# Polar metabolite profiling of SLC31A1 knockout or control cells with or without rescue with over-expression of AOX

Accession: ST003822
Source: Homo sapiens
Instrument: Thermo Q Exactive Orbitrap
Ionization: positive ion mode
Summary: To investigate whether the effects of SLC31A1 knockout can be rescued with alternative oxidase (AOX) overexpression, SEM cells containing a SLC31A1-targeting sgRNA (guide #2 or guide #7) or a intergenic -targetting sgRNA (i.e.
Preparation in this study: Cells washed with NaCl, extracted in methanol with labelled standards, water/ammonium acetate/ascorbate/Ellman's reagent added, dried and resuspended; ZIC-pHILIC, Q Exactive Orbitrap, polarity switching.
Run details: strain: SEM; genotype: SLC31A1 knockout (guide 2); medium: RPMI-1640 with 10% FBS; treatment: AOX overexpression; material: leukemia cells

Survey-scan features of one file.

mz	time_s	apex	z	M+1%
988.109	677	4.8e4	-	-
290.145	677	3.7e4	-	-
176.103	677	3.0e4	-	-
383.092	679	1.6e5	-	-
746.095	679	1.0e5	-	-
706.364	679	9.1e4	-	-
705.934	679	8.4e4	-	-
291.032	679	7.0e4	-	-
276.118	679	6.8e4	-	-
823.591	679	6.7e4	-	-
303.032	679	4.7e4	-	-
705.791	679	4.4e4	-	-
478.087	679	4.3e4	-	-
329.048	679	3.9e4	-	-
425.092	679	3.5e4	-	-
430.119	679	3.3e4	-	-
177.066	679	3.1e4	-	-
157.170	679	3.0e4	-	-
507.097	680	1.5e5	1	25
344.107	680	1.1e5	-	-
645.128	680	1.0e5	-	-
706.507	680	6.4e4	-	-
171.029	680	5.1e4	-	-
287.039	680	4.7e4	-	-
473.132	680	4.5e4	-	-
987.908	680	3.6e4	-	-
384.112	680	3.3e4	-	-
280.113	680	3.3e4	-	-
510.144	680	3.1e4	-	-
371.059	680	2.9e4	-	-
319.076	682	3.6e5	1	15
242.642	682	3.3e5	2	25
236.124	682	1.7e5	-	-
706.221	682	1.2e5	-	-
247.045	682	1.1e5	-	-
369.052	682	1.1e5	-	-
267.119	682	8.1e4	-	-
484.276	682	8.1e4	-	-
301.066	682	5.6e4	-	-
823.759	682	4.9e4	-	-
186.095	682	3.6e4	-	-
171.186	682	3.5e4	-	-
443.050	683	3.2e5	1	21
328.086	683	1.3e5	-	-
618.069	683	1.0e5	-	-
124.041	683	1.0e5	-	-
323.045	683	9.2e4	-	-
506.077	683	6.9e4	-	-
190.035	683	6.0e4	-	-
184.175	683	3.3e4	-	-
618.146	683	3.2e4	-	-
236.052	685	3.9e5	1	12
247.056	685	2.6e5	-	-
213.036	685	1.7e5	-	-
165.051	685	1.5e5	-	-
315.067	685	1.2e5	-	-
197.023	685	1.0e5	-	-
82.014	685	1.0e5	-	-
200.041	685	8.5e4	-	-
460.077	685	8.2e4	-	-
274.041	685	7.9e4	-	-
445.096	685	7.1e4	-	-
207.061	685	6.4e4	-	-
194.030	685	6.1e4	-	-
238.038	685	5.9e4	-	-
434.091	685	5.9e4	-	-
225.072	685	5.8e4	-	-
141.051	685	5.1e4	-	-
186.112	685	4.8e4	-	-
988.510	685	3.9e4	-	-
257.006	685	3.8e4	-	-
229.034	685	3.6e4	-	-
382.133	685	3.2e4	-	-
228.975	685	3.2e4	-	-
465.032	686	1.5e5	-	-
254.062	686	1.2e5	-	-
165.068	686	1.1e5	-	-
196.025	686	6.9e4	-	-
156.991	686	5.8e4	-	-
354.101	686	5.3e4	-	-
286.055	686	5.3e4	-	-
486.125	686	4.9e4	-	-
270.002	686	4.5e4	-	-
372.016	686	3.9e4	-	-
290.269	686	3.0e4	-	-
617.818	688	1.0e5	2	65
174.998	688	8.4e4	-	-
255.009	688	5.7e4	-	-
988.309	688	5.1e4	-	-
289.066	688	4.6e4	-	-
592.171	688	3.6e4	-	-
110.060	688	3.2e4	-	-
618.444	688	3.1e4	-	-
331.065	688	3.0e4	-	-
180.087	690	2.1e5	-	-
211.019	690	6.0e4	-	-
344.990	690	3.5e4	-	-
193.009	690	3.1e4	-	-
554.132	690	2.9e4	-	-
428.082	691	1.3e5	-	-
